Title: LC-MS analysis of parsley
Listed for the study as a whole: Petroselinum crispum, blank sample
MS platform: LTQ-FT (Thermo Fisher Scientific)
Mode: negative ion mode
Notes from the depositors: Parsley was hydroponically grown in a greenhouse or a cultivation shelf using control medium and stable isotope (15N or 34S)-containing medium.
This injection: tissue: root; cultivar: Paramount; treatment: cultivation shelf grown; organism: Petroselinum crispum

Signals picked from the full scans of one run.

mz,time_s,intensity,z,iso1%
480.1728,743,1.6e4,-,-
255.0721,743,1.5e4,-,-
1007.3306,744,5.2e4,-,-
893.2990,744,5.2e4,-,-
225.0617,744,5.0e4,-,-
677.1184,744,4.7e4,-,-
614.1754,744,3.7e4,-,-
581.1933,744,3.7e4,-,-
1097.3273,744,3.6e4,1,40
804.2309,744,3.3e4,2,53
690.9472,744,3.2e4,-,-
1192.3416,744,3.2e4,-,-
1143.2570,744,2.2e4,1,65
579.1777,744,2.1e4,-,-
1154.3836,746,7.0e4,1,53
539.1385,746,6.6e4,-,-
699.2195,746,6.4e4,1,24
223.0461,746,4.6e4,-,-
859.2573,746,4.3e4,1,39
848.1644,746,4.0e4,1,28
405.1248,746,3.5e4,-,-
636.1997,746,3.4e4,-,-
689.1912,746,3.4e4,-,-
943.2567,746,3.0e4,-,-
637.1947,746,3.0e4,-,-
690.9333,746,3.0e4,-,-
711.1837,746,2.5e4,-,-
1245.4041,746,2.5e4,1,40
552.7513,746,2.4e4,-,-
1056.3182,746,2.0e4,-,-
541.1360,746,1.5e4,-,-
1052.3294,746,1.5e4,-,-
448.2604,746,1.3e4,-,-
611.6078,746,1.3e4,-,-
272.0624,747,5.4e4,-,-
407.1237,747,2.8e4,-,-
566.1391,747,2.8e4,-,-
751.1665,747,1.9e4,-,-
1043.3077,747,1.8e4,-,-
917.2630,747,1.8e4,-,-
